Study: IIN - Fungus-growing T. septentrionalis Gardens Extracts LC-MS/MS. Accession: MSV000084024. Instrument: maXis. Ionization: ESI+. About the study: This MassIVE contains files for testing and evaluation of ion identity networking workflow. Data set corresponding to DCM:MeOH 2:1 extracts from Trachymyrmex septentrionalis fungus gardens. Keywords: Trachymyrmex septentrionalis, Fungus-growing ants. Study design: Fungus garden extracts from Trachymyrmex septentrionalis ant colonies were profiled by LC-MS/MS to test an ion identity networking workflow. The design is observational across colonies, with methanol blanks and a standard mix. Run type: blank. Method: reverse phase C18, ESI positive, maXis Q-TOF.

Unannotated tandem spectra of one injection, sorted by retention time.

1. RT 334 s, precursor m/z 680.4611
(209.1243, 134)|(259.0535, 150)|(302.8737, 142)|(370.9967, 128)|(415.1659, 169)|
(429.7044, 173)|(451.0641, 110)|(511.2375, 177)|(528.8657, 124)|(533.0912, 112)|
(552.0360, 116)|(573.0417, 201)|(587.0377, 114)|(680.4629, 999)

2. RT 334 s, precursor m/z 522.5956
(99.0668, 167)|(225.0055, 72)|(257.2482, 122)|(280.2986, 106)|(298.3405, 77)|
(303.9700, 80)|(339.1374, 124)|(414.9797, 72)|(439.0858, 69)|(453.1684, 49)|
(479.2607, 42)|(480.5193, 57)|(505.0475, 69)|(522.5938, 999)

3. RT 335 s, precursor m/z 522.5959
(180.0612, 53)|(214.9249, 91)|(267.0261, 113)|(268.3003, 48)|(284.1537, 70)|
(348.9134, 74)|(371.7943, 87)|(401.1817, 58)|(417.0450, 43)|(481.0318, 70)|
(481.3884, 49)|(495.1342, 62)|(507.0335, 63)|(522.5975, 999)

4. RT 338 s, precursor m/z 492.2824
(126.0632, 373)|(146.0926, 337)|(153.0554, 331)|(160.0793, 334)|(197.0835, 360)|
(214.9169, 315)|(219.1423, 370)|(223.1081, 328)|(227.1900, 357)|(268.0099, 367)|
(270.3065, 999)|(277.1961, 311)|(320.1573, 347)|(357.1384, 383)

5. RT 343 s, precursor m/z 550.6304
(135.0749, 60)|(149.0904, 104)|(215.1390, 77)|(269.2430, 94)|(292.8411, 41)|
(294.2152, 64)|(299.3492, 85)|(305.1400, 50)|(338.1266, 87)|(406.3008, 57)|
(503.0423, 79)|(547.2072, 37)|(548.0587, 37)|(550.6235, 999)

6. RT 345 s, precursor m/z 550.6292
(119.0842, 65)|(213.2322, 92)|(232.0516, 66)|(257.2475, 89)|(274.8817, 67)|
(298.3569, 84)|(300.0535, 79)|(314.2092, 69)|(357.1357, 80)|(401.2448, 100)|
(429.1414, 73)|(503.3012, 83)|(507.9873, 71)|(550.6276, 999)

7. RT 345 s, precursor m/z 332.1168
(102.0927, 146)|(149.0611, 231)|(183.1225, 83)|(207.0337, 602)|(209.0116, 87)|
(223.0584, 224)|(225.0467, 999)|(234.2015, 96)|(281.0467, 230)|(282.0451, 107)|
(283.0284, 146)|(284.0763, 81)|(299.0786, 271)|(300.0606, 109)

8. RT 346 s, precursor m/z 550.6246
(101.0912, 78)|(135.0809, 81)|(145.0305, 83)|(172.8879, 92)|(205.0665, 72)|
(223.1311, 86)|(255.0953, 84)|(295.1875, 64)|(298.3508, 118)|(307.0851, 76)|
(325.1700, 96)|(494.0024, 67)|(494.0422, 111)|(550.6260, 999)

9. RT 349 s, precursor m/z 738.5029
(171.0780, 119)|(191.0243, 120)|(347.2114, 176)|(372.9754, 137)|(389.1996, 144)|
(569.8007, 157)|(618.0163, 127)|(642.9142, 137)|(647.3825, 114)|(654.9878, 141)|
(698.0375, 124)|(703.3865, 132)|(734.9871, 127)|(738.5131, 999)

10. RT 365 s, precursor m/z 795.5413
(118.0927, 64)|(139.0021, 61)|(213.0655, 54)|(233.1808, 73)|(238.1754, 47)|
(243.9789, 55)|(319.1158, 89)|(476.2572, 55)|(660.9940, 54)|(700.5372, 66)|
(710.4415, 51)|(712.9428, 47)|(729.8930, 56)|(795.5432, 999)

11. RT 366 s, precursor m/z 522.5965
(135.0573, 73)|(184.0704, 65)|(190.1024, 88)|(220.0565, 94)|(298.3494, 83)|
(315.0302, 88)|(352.1067, 85)|(383.1702, 60)|(392.0229, 53)|(415.0384, 92)|
(469.1976, 125)|(474.1729, 89)|(474.2270, 90)|(522.5994, 999)

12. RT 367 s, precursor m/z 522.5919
(113.0009, 66)|(151.0078, 72)|(184.0747, 229)|(225.0424, 105)|(269.1507, 49)|
(271.1327, 52)|(271.3156, 63)|(296.8659, 46)|(331.1835, 44)|(440.0310, 57)|
(440.0655, 70)|(457.1840, 49)|(506.4631, 50)|(522.5929, 999)

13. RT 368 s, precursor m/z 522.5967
(132.9456, 63)|(174.9574, 108)|(179.0264, 88)|(184.0717, 98)|(219.0322, 84)|
(236.1562, 59)|(248.0574, 83)|(250.0405, 85)|(365.1863, 79)|(445.0461, 57)|
(446.1848, 89)|(474.1920, 61)|(490.8872, 129)|(522.5988, 999)

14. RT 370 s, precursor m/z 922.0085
(124.0407, 89)|(243.1730, 89)|(303.1441, 110)|(324.9926, 140)|(341.2286, 87)|
(479.1124, 86)|(559.1740, 90)|(644.0093, 103)|(682.0631, 95)|(693.0267, 113)|
(822.1984, 127)|(843.0499, 105)|(915.0472, 117)|(922.0071, 999)

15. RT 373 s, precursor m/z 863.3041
(209.1156, 86)|(239.0903, 60)|(242.2810, 665)|(243.2933, 58)|(286.8974, 61)|
(294.9669, 57)|(296.9702, 83)|(336.2098, 62)|(355.2112, 58)|(397.3059, 53)|
(622.0287, 999)|(623.0312, 109)|(644.0096, 71)|(712.0880, 55)

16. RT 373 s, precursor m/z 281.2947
(132.0941, 134)|(158.1054, 121)|(177.1285, 104)|(178.1064, 72)|(201.1307, 117)|
(220.1839, 36)|(242.2850, 132)|(281.2979, 999)

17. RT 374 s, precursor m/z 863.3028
(136.0097, 92)|(169.1858, 97)|(239.0974, 102)|(242.2841, 703)|(243.2871, 82)|
(263.0969, 77)|(287.0056, 102)|(476.3757, 79)|(593.0018, 80)|(622.0375, 999)|
(623.0399, 212)|(639.3571, 82)|(716.9635, 97)|(789.0366, 99)

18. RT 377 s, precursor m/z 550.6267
(123.0833, 60)|(157.1040, 76)|(191.1834, 89)|(198.9572, 87)|(223.0794, 61)|
(241.0731, 59)|(277.2231, 75)|(367.0103, 102)|(406.1122, 79)|(489.2767, 61)|
(494.0131, 71)|(513.0219, 56)|(548.0532, 70)|(550.6258, 999)

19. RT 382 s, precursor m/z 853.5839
(125.0616, 110)|(175.1364, 125)|(224.0648, 106)|(227.0826, 75)|(241.1051, 71)|
(322.2018, 89)|(343.1528, 81)|(355.2129, 86)|(377.1982, 112)|(419.3025, 85)|
(644.0414, 86)|(813.5081, 79)|(841.6127, 87)|(853.5832, 999)

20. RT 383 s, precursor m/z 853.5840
(129.0895, 108)|(219.0287, 186)|(307.2649, 88)|(337.1114, 88)|(351.1379, 95)|
(387.9919, 104)|(399.1005, 107)|(421.1720, 94)|(531.0837, 98)|(559.6025, 105)|
(582.2720, 146)|(727.0435, 122)|(813.1082, 99)|(853.5909, 999)

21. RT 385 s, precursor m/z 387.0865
(143.0969, 79)|(172.9497, 75)|(184.0352, 325)|(185.0445, 124)|(199.0429, 80)|
(216.0987, 79)|(261.0752, 207)|(262.0795, 183)|(262.1399, 78)|(281.0490, 91)|
(309.0380, 82)|(367.2500, 97)|(370.0863, 999)|(387.0892, 126)

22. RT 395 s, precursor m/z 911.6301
(133.1156, 52)|(158.9532, 53)|(183.0065, 40)|(223.0963, 40)|(263.1232, 59)|
(408.2076, 47)|(432.0781, 38)|(511.0567, 40)|(577.4719, 39)|(588.8070, 46)|
(781.4238, 41)|(827.0222, 39)|(891.8406, 57)|(911.6277, 999)

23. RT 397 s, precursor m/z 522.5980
(220.1017, 101)|(223.0962, 84)|(235.1658, 80)|(245.0648, 95)|(270.3129, 82)|
(298.3138, 82)|(299.3657, 69)|(325.9802, 75)|(336.0804, 81)|(341.2218, 84)|
(415.1500, 69)|(439.4536, 107)|(520.4348, 103)|(522.6009, 999)

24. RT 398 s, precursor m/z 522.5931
(184.0765, 92)|(191.1806, 96)|(210.9188, 65)|(221.0340, 82)|(248.1013, 81)|
(292.0335, 109)|(305.0369, 120)|(310.3195, 80)|(369.2434, 67)|(403.2290, 85)|
(446.4277, 99)|(482.2872, 83)|(505.3162, 106)|(522.6001, 999)

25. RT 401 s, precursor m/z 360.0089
(106.0901, 101)|(122.9790, 61)|(135.1151, 60)|(149.0279, 54)|(177.9905, 65)|
(201.0872, 50)|(232.0732, 60)|(251.2287, 50)|(254.1572, 58)|(285.1795, 64)|
(303.3024, 60)|(315.3270, 50)|(319.7515, 52)|(358.3677, 999)

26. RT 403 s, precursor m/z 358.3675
(102.0968, 16)|(106.0877, 73)|(133.0276, 11)|(135.0540, 11)|(179.1388, 9)|
(283.2559, 11)|(296.3326, 16)|(312.3214, 11)|(314.3386, 22)|(315.3449, 10)|
(340.3592, 134)|(341.3690, 34)|(342.3689, 9)|(358.3663, 999)

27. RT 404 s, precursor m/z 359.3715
(103.0479, 79)|(106.0877, 348)|(107.0904, 65)|(212.2333, 54)|(231.1229, 59)|
(232.0777, 62)|(296.3381, 116)|(314.2473, 48)|(314.3386, 93)|(315.3569, 59)|
(340.3538, 751)|(341.3628, 80)|(356.3375, 56)|(359.3699, 999)

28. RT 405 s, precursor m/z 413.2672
(123.9383, 129)|(248.1555, 216)|(264.1402, 76)|(281.2484, 101)|(289.2317, 119)|
(295.1870, 110)|(331.1478, 147)|(331.2051, 113)|(341.2300, 218)|(387.0999, 108)|
(411.1071, 128)|(411.2310, 48)|(411.4681, 124)|(413.2651, 999)

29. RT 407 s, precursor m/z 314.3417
(107.9843, 135)|(111.1242, 114)|(132.0988, 135)|(184.8881, 155)|(211.8512, 215)|
(235.2536, 165)|(272.9782, 123)|(288.1159, 185)|(295.2215, 95)|(295.8347, 46)|
(296.3346, 172)|(297.3304, 250)|(314.3411, 999)

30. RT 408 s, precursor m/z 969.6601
(117.0910, 68)|(173.0035, 73)|(229.0827, 73)|(311.1540, 66)|(465.0197, 63)|
(518.0701, 66)|(528.1232, 54)|(572.1246, 56)|(627.3279, 79)|(825.9390, 55)|
(828.1295, 60)|(877.0083, 52)|(926.0885, 73)|(969.6708, 999)

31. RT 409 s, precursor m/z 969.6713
(117.0969, 78)|(147.9860, 65)|(187.0551, 44)|(205.0452, 47)|(259.0118, 42)|
(263.9648, 59)|(380.0958, 55)|(433.0077, 54)|(801.0293, 56)|(865.2926, 51)|
(891.0244, 46)|(900.9763, 46)|(909.1639, 58)|(969.6719, 999)

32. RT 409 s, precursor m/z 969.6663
(175.1311, 61)|(239.0061, 53)|(385.0900, 37)|(476.1465, 43)|(505.0709, 59)|
(684.8340, 51)|(854.8277, 41)|(928.9293, 37)|(929.5099, 49)|(930.9260, 55)|
(946.0206, 59)|(966.7502, 39)|(967.0237, 42)|(969.6682, 999)

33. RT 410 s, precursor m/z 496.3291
(163.1521, 193)|(167.1460, 159)|(212.2195, 168)|(216.1433, 166)|(265.1347, 138)|
(280.8821, 108)|(322.2554, 85)|(407.2375, 180)|(467.7946, 170)|(493.3483, 93)|
(493.8157, 151)|(494.5256, 150)|(494.5653, 723)|(496.3350, 999)

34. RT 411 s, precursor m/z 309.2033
(118.9954, 500)|(121.0109, 597)|(123.0146, 537)|(137.0074, 843)|(137.1336, 686)|
(139.0065, 738)|(154.0004, 671)|(155.0192, 999)|(165.8731, 611)|(175.0303, 597)|
(205.1097, 552)|(240.1158, 507)|(268.2969, 522)|(307.3122, 686)

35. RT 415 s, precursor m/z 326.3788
(121.0130, 51)|(135.1187, 122)|(157.0671, 131)|(186.2195, 217)|(243.2537, 119)|
(247.2405, 141)|(254.2891, 99)|(285.2715, 161)|(310.3139, 170)|(326.3828, 999)

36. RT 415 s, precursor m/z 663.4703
(145.0867, 44)|(217.0083, 46)|(262.1637, 65)|(300.0630, 42)|(335.2080, 77)|
(336.9442, 48)|(455.9860, 69)|(500.9879, 50)|(538.2542, 42)|(540.0183, 106)|
(622.0245, 999)|(623.0169, 94)|(661.5259, 40)|(663.4661, 331)

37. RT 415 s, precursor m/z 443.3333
(147.0420, 55)|(150.9805, 60)|(159.1197, 51)|(161.0420, 73)|(163.1511, 84)|
(188.1773, 80)|(243.1368, 60)|(323.2318, 160)|(324.2193, 56)|(341.9006, 57)|
(346.1564, 60)|(383.2262, 56)|(441.2327, 61)|(443.3372, 999)

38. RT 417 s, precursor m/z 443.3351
(175.0748, 62)|(214.0230, 44)|(233.1579, 35)|(246.1431, 44)|(324.9712, 32)|
(331.2180, 42)|(342.2399, 106)|(359.2418, 45)|(359.2772, 40)|(369.1514, 27)|
(399.6762, 17)|(437.2366, 46)|(443.3332, 999)

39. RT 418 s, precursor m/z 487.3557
(135.0816, 92)|(143.0917, 142)|(153.0896, 81)|(194.9361, 71)|(331.2221, 55)|
(373.2258, 102)|(409.0579, 70)|(425.3364, 55)|(487.3613, 999)

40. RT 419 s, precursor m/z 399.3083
(115.9630, 53)|(168.0046, 72)|(176.0789, 113)|(186.1331, 62)|(186.9708, 70)|
(189.1660, 51)|(215.1330, 72)|(248.9158, 56)|(269.2434, 72)|(353.9550, 67)|
(357.1894, 65)|(375.9482, 49)|(394.1496, 69)|(399.3055, 999)

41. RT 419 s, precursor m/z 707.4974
(138.1027, 864)|(164.0365, 698)|(274.2707, 583)|(346.3184, 573)|(353.1042, 884)|
(363.2899, 593)|(436.0393, 666)|(551.3289, 645)|(583.0356, 843)|(621.2811, 999)|
(649.2153, 843)|(704.4627, 864)|(704.5117, 749)|(705.5283, 676)

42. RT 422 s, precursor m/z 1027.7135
(135.0840, 66)|(160.1427, 70)|(169.0540, 91)|(209.1198, 81)|(262.1688, 108)|
(287.1507, 73)|(351.2667, 80)|(462.5425, 79)|(696.9709, 71)|(701.3203, 83)|
(703.4146, 61)|(930.9458, 66)|(1025.6587, 83)|(1027.6995, 999)

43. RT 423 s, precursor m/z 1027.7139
(101.1009, 95)|(175.1339, 105)|(233.2253, 99)|(259.2088, 77)|(325.1537, 68)|
(349.2740, 114)|(366.1367, 72)|(387.0466, 113)|(435.3448, 64)|(554.0176, 177)|
(807.0422, 64)|(910.5458, 64)|(923.4197, 81)|(1027.7097, 999)

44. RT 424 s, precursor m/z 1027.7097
(135.0040, 84)|(233.1750, 79)|(326.2264, 122)|(352.1856, 87)|(405.1979, 52)|
(407.2900, 78)|(460.8162, 54)|(620.2002, 61)|(622.0270, 67)|(722.3505, 71)|
(824.0250, 59)|(844.6741, 63)|(910.1769, 66)|(1027.7017, 999)

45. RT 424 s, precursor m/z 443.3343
(149.0296, 93)|(155.9865, 49)|(171.0013, 58)|(341.2420, 49)|(359.2421, 47)|
(397.2346, 63)|(422.2332, 48)|(441.2158, 66)|(443.3373, 999)

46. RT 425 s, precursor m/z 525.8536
(177.1030, 164)|(217.1196, 172)|(269.0145, 243)|(269.1030, 151)|(271.1044, 149)|
(272.2270, 133)|(291.2034, 143)|(399.0302, 178)|(467.1432, 164)|(522.5917, 531)|
(523.5467, 195)|(523.5983, 392)|(523.6575, 151)|(525.8502, 999)

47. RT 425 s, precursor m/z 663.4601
(121.0130, 51)|(136.0600, 39)|(171.0166, 55)|(313.2116, 49)|(317.0367, 52)|
(336.1008, 60)|(338.1257, 40)|(395.3009, 41)|(540.0078, 86)|(575.0002, 60)|
(622.0284, 999)|(622.0950, 112)|(660.2935, 41)|(663.4559, 75)

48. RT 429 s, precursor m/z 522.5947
(197.1246, 73)|(201.0119, 37)|(209.1194, 57)|(232.1303, 35)|(313.1935, 39)|
(349.2357, 36)|(417.0491, 46)|(441.2943, 25)|(481.2274, 21)|(495.4667, 30)|
(509.3074, 29)|(522.5996, 999)

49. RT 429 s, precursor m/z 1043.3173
(120.0830, 160)|(147.1019, 236)|(150.0375, 120)|(227.1614, 143)|(411.2643, 150)|
(415.2465, 154)|(512.1530, 121)|(521.3882, 130)|(554.0096, 999)|(555.0180, 145)|
(556.0010, 141)|(686.0758, 317)|(719.4282, 109)|(1043.3306, 437)

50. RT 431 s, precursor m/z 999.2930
(96.0935, 94)|(103.0763, 194)|(197.1166, 50)|(249.0900, 55)|(291.1957, 48)|
(554.0056, 999)|(555.0194, 81)|(556.2512, 54)|(647.0828, 61)|(686.0744, 74)|
(730.1670, 59)|(741.1982, 48)|(824.0582, 60)|(999.2995, 232)

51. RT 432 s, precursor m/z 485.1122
(187.0578, 388)|(223.0649, 402)|(226.0575, 388)|(227.0454, 999)|(234.9707, 346)|
(250.2524, 369)|(281.0662, 492)|(283.0494, 658)|(285.0496, 440)|(299.0617, 592)|
(357.0605, 649)|(366.9798, 350)|(409.2563, 398)|(428.1137, 422)

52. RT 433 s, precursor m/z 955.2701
(103.0763, 147)|(163.0006, 90)|(227.1230, 85)|(246.1778, 85)|(302.1605, 81)|
(402.2159, 83)|(441.2514, 76)|(512.4667, 96)|(554.0096, 999)|(555.0083, 302)|
(556.0003, 75)|(642.1287, 86)|(953.6249, 156)|(955.2772, 391)

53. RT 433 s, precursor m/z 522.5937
(175.1392, 35)|(246.9639, 50)|(271.3092, 50)|(381.2878, 52)|(390.2691, 41)|
(435.1699, 57)|(435.2491, 45)|(438.7460, 53)|(457.1886, 34)|(477.0721, 61)|
(519.2599, 43)|(520.0114, 45)|(520.2550, 72)|(522.5952, 999)

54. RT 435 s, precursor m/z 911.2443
(123.1158, 136)|(140.0768, 63)|(147.1048, 84)|(177.1109, 61)|(349.0093, 59)|
(439.2557, 64)|(554.0080, 999)|(554.1132, 71)|(554.3039, 70)|(555.0000, 183)|
(556.0192, 102)|(642.0627, 107)|(686.0807, 78)|(911.2405, 148)

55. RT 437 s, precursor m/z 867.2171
(103.0747, 108)|(147.0986, 70)|(205.1035, 46)|(209.1339, 40)|(421.2459, 46)|
(443.4521, 35)|(462.0270, 34)|(554.0043, 999)|(555.0084, 71)|(555.0380, 47)|
(555.0853, 34)|(556.0087, 57)|(850.1995, 54)|(867.2286, 149)

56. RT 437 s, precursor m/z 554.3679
(117.0926, 76)|(225.0449, 74)|(225.0744, 59)|(286.0241, 72)|(299.0625, 95)|
(356.0559, 60)|(465.3300, 67)|(486.4706, 74)|(497.2745, 112)|(511.2107, 56)|
(551.6302, 739)|(552.3101, 87)|(552.6349, 283)|(554.3727, 999)

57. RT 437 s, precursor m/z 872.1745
(103.0774, 155)|(169.0831, 100)|(225.1042, 142)|(353.2895, 104)|(374.2063, 103)|
(501.2917, 132)|(515.0177, 159)|(524.3261, 110)|(547.5179, 145)|(554.0184, 131)|
(600.8054, 181)|(615.0717, 104)|(868.6101, 115)|(872.1800, 999)

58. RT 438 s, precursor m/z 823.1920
(96.9809, 52)|(103.0752, 141)|(117.0907, 45)|(137.0236, 52)|(147.1009, 145)|
(429.2713, 48)|(462.9780, 59)|(553.9451, 59)|(554.0062, 999)|(555.0179, 206)|
(555.9924, 59)|(642.0777, 87)|(806.1940, 60)|(823.1900, 145)

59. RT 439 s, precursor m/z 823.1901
(103.0748, 174)|(184.0715, 65)|(198.1140, 69)|(203.1799, 88)|(248.9737, 79)|
(302.1732, 85)|(327.3134, 62)|(386.9630, 70)|(394.3029, 66)|(497.2797, 63)|
(554.0079, 999)|(555.0049, 70)|(556.0043, 66)|(624.5123, 91)

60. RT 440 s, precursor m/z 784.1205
(126.0676, 25)|(127.0707, 41)|(142.0473, 23)|(169.0831, 93)|(185.0753, 87)|
(197.0925, 22)|(214.1152, 62)|(229.1037, 84)|(230.1141, 27)|(286.1572, 24)|
(554.0061, 55)|(781.5059, 23)|(781.7391, 22)|(784.1185, 999)

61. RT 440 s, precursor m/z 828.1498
(125.0553, 134)|(141.0528, 207)|(273.1272, 191)|(330.1896, 298)|(343.2159, 124)|
(353.2674, 408)|(494.3850, 124)|(496.1193, 176)|(497.2751, 531)|(498.2912, 133)|
(500.2726, 122)|(554.0255, 210)|(717.3806, 184)|(828.1497, 999)

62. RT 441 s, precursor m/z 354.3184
(97.0436, 392)|(99.0630, 999)|(101.0427, 322)|(111.0620, 329)|(113.0780, 369)|
(115.0615, 418)|(117.0737, 735)|(129.0768, 242)|(131.0829, 285)|(145.1081, 270)|
(180.1278, 202)|(295.2805, 207)|(313.2945, 198)|(352.2987, 185)

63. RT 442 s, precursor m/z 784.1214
(126.0405, 60)|(156.0752, 102)|(169.0782, 154)|(185.0789, 145)|(214.1165, 103)|
(221.1215, 75)|(229.1057, 102)|(354.2589, 70)|(412.8441, 71)|(435.4667, 65)|
(554.0118, 63)|(781.4957, 89)|(782.5331, 71)|(784.1228, 999)

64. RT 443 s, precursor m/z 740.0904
(110.0618, 33)|(125.0591, 75)|(141.0575, 51)|(155.0645, 66)|(169.1357, 58)|
(170.0878, 89)|(185.0787, 90)|(200.0776, 36)|(242.1361, 177)|(243.1416, 54)|
(407.2812, 39)|(425.1846, 37)|(441.3031, 34)|(740.0941, 999)

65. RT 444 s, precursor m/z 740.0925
(111.0427, 94)|(117.9601, 51)|(125.0568, 86)|(141.0519, 87)|(170.0928, 101)|
(185.1012, 40)|(200.1025, 73)|(201.0824, 41)|(227.1165, 47)|(232.0904, 41)|
(242.1381, 213)|(554.0079, 49)|(738.4457, 40)|(740.0956, 999)

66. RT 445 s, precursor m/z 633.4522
(157.0844, 147)|(207.0391, 104)|(223.0582, 195)|(225.0437, 107)|(243.0885, 156)|
(245.1093, 137)|(283.0589, 140)|(301.2263, 131)|(367.2653, 109)|(533.9484, 106)|
(597.2603, 106)|(630.4725, 107)|(631.4457, 124)|(633.4541, 999)

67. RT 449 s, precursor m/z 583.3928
(117.0905, 73)|(139.1478, 56)|(161.0921, 33)|(176.1353, 41)|(234.9739, 25)|
(270.9153, 34)|(307.2525, 43)|(370.3539, 27)|(474.3203, 25)|(487.3261, 31)|
(505.3757, 31)|(540.0326, 24)|(570.9369, 25)|(583.3965, 999)

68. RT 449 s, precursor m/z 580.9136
(117.0934, 999)|(175.1334, 551)|(176.1376, 279)|(191.1836, 327)|(219.1390, 268)|
(233.1748, 220)|(281.2915, 235)|(310.1531, 283)|(398.3139, 309)|(441.1357, 261)|
(534.4255, 220)|(546.3073, 242)|(563.5079, 290)|(579.3790, 250)

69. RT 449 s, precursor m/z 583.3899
(149.0576, 38)|(185.9772, 35)|(217.1231, 33)|(233.1860, 49)|(234.1736, 35)|
(248.8103, 29)|(250.1799, 32)|(418.2728, 28)|(430.2838, 33)|(430.3799, 28)|
(558.0236, 134)|(580.5911, 31)|(581.1311, 32)|(583.3980, 999)

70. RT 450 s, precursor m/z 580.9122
(133.9784, 606)|(152.1296, 753)|(173.1147, 699)|(175.1321, 646)|(176.1444, 486)|
(310.0273, 726)|(313.1950, 546)|(411.3022, 679)|(446.2888, 486)|(450.2683, 473)|
(487.3379, 526)|(577.4797, 593)|(578.5342, 666)|(578.6470, 999)

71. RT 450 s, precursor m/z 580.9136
(119.0869, 599)|(149.1003, 695)|(191.1348, 687)|(217.1210, 687)|(233.1785, 999)|
(286.9787, 871)|(291.2255, 671)|(324.9605, 895)|(388.1107, 616)|(389.2480, 639)|
(509.5396, 607)|(578.3772, 863)|(578.6573, 647)|(579.3328, 607)

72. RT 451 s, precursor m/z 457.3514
(162.1942, 74)|(171.0095, 282)|(178.0786, 107)|(184.1332, 138)|(304.1273, 152)|
(353.3550, 93)|(357.2971, 99)|(358.3003, 136)|(387.2380, 130)|(388.2578, 165)|
(416.2347, 181)|(455.1806, 90)|(455.2736, 115)|(457.3495, 999)

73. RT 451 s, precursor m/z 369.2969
(107.0867, 102)|(114.0565, 108)|(167.0950, 152)|(169.0483, 74)|(194.1411, 157)|
(200.1113, 105)|(270.2848, 73)|(285.1263, 96)|(295.2323, 78)|(309.3049, 96)|
(313.1021, 114)|(353.1552, 78)|(354.0779, 70)|(369.2979, 999)

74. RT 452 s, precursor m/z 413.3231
(121.0991, 153)|(133.0732, 118)|(203.1526, 93)|(205.1179, 118)|(212.2400, 198)|
(249.0952, 99)|(273.1375, 54)|(331.2158, 112)|(355.2489, 96)|(413.3289, 999)

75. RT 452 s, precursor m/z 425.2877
(99.0749, 60)|(144.9355, 61)|(150.1087, 46)|(153.9678, 59)|(167.0591, 52)|
(179.1384, 38)|(293.1636, 42)|(342.2343, 51)|(345.9799, 38)|(367.2989, 56)|
(382.3992, 49)|(407.3422, 41)|(423.2508, 51)|(425.2871, 999)

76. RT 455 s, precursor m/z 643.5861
(121.0158, 590)|(122.0155, 165)|(137.0093, 999)|(139.0249, 154)|(153.0022, 485)|
(155.0213, 528)|(171.0149, 938)|(171.1033, 165)|(365.0615, 126)|(387.1968, 127)|
(388.2125, 127)|(389.2961, 187)|(391.3078, 566)|(392.3117, 169)

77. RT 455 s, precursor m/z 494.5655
(203.1370, 69)|(223.0139, 139)|(224.1373, 201)|(251.0469, 243)|(291.1109, 143)|
(312.2996, 69)|(337.2471, 118)|(365.8065, 90)|(369.2540, 56)|(386.1671, 107)|
(404.1171, 65)|(492.4283, 48)|(494.5712, 999)

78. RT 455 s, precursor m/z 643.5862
(104.9920, 167)|(121.0149, 959)|(122.0407, 113)|(137.0105, 214)|(141.1408, 114)|
(153.0083, 320)|(155.0193, 149)|(171.0160, 999)|(172.0154, 128)|(209.1249, 128)|
(341.2407, 123)|(373.2962, 292)|(391.3086, 383)|(392.3062, 121)

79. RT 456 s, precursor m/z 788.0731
(119.9797, 119)|(130.0121, 93)|(161.0211, 97)|(218.0737, 87)|(220.0668, 81)|
(233.0519, 138)|(290.1167, 228)|(389.2725, 94)|(473.1373, 89)|(495.3102, 75)|
(558.4875, 126)|(653.4789, 73)|(741.1935, 81)|(788.0732, 999)

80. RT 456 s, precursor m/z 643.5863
(97.0978, 122)|(121.0127, 405)|(126.0368, 148)|(137.0082, 360)|(138.0009, 178)|
(153.0005, 171)|(154.0040, 160)|(155.0212, 514)|(156.0189, 161)|(171.0160, 999)|
(172.0161, 449)|(173.0778, 230)|(391.2931, 318)|(625.5680, 166)

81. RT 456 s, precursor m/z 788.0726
(160.0344, 101)|(218.0649, 215)|(248.0737, 98)|(254.1403, 117)|(304.1344, 115)|
(341.0960, 123)|(389.2267, 112)|(423.2307, 107)|(425.2794, 104)|(486.9980, 121)|
(532.3108, 139)|(786.1183, 121)|(786.5178, 102)|(788.0662, 999)

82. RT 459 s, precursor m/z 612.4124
(115.0752, 37)|(117.0860, 86)|(186.1219, 37)|(220.1770, 37)|(243.1820, 35)|
(248.8036, 52)|(276.2273, 38)|(338.3293, 48)|(437.3636, 38)|(551.2147, 37)|
(558.0251, 37)|(610.3538, 100)|(610.5711, 64)|(612.4096, 999)

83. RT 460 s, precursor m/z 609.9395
(117.0936, 999)|(121.9888, 413)|(152.1111, 478)|(175.0998, 380)|(234.1835, 375)|
(249.0393, 445)|(265.2516, 418)|(271.2242, 521)|(305.2430, 413)|(353.2194, 467)|
(448.2829, 548)|(517.3640, 375)|(546.3582, 445)|(607.2631, 364)

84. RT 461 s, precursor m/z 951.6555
(274.1996, 91)|(279.0262, 103)|(357.1511, 90)|(441.2870, 132)|(451.3116, 72)|
(598.4058, 72)|(599.5175, 111)|(601.0538, 72)|(727.9534, 94)|(772.3843, 108)|
(798.3586, 100)|(917.7728, 91)|(947.4157, 105)|(951.6588, 999)

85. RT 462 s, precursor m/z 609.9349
(115.9579, 787)|(117.0906, 905)|(152.1521, 575)|(175.1392, 724)|(186.1168, 575)|
(221.1505, 999)|(291.2057, 549)|(299.1406, 637)|(308.1504, 506)|(340.3294, 756)|
(371.2347, 606)|(389.2489, 705)|(391.4619, 718)|(563.3824, 537)

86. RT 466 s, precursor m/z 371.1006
(149.0433, 162)|(167.0524, 129)|(225.0415, 102)|(250.9721, 250)|(266.9999, 604)|
(267.9980, 193)|(268.9776, 314)|(281.0516, 165)|(283.0319, 271)|(285.0102, 999)|
(286.0116, 244)|(299.0620, 384)|(300.0596, 169)|(355.0681, 116)

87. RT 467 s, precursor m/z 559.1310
(209.0352, 85)|(223.0652, 121)|(224.0674, 138)|(225.0494, 184)|(226.0428, 156)|
(227.0435, 172)|(269.0012, 105)|(283.0523, 101)|(285.0130, 99)|(287.0132, 79)|
(299.0662, 100)|(301.0593, 304)|(357.0713, 125)|(559.1371, 999)

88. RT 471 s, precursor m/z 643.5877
(118.9965, 45)|(121.0136, 157)|(137.0062, 164)|(153.0058, 235)|(155.0168, 58)|
(171.0135, 315)|(373.2870, 58)|(374.2905, 59)|(391.3047, 200)|(392.3055, 126)|
(393.3033, 86)|(625.5803, 72)|(641.4355, 999)|(641.9381, 597)

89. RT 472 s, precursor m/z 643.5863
(121.0121, 206)|(137.0074, 159)|(139.0115, 64)|(153.0045, 189)|(155.0207, 194)|
(156.0280, 49)|(171.0130, 631)|(172.0135, 56)|(173.0127, 72)|(373.3004, 51)|
(389.2768, 53)|(391.3053, 259)|(641.4344, 999)|(641.9351, 519)

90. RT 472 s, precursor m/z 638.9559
(197.1131, 698)|(281.0603, 867)|(281.1438, 877)|(313.2108, 641)|(330.2852, 933)|
(347.2820, 641)|(371.2394, 707)|(373.2943, 726)|(407.2887, 820)|(463.3749, 735)|
(487.2509, 952)|(518.4053, 688)|(637.4045, 877)|(638.9612, 999)

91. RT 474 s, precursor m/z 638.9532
(116.0334, 257)|(117.0947, 999)|(121.0145, 315)|(137.0132, 207)|(155.1066, 269)|
(195.0613, 248)|(215.1475, 219)|(246.1519, 269)|(292.9572, 219)|(371.2288, 304)|
(378.1550, 213)|(397.2995, 210)|(407.3120, 348)|(470.2371, 228)
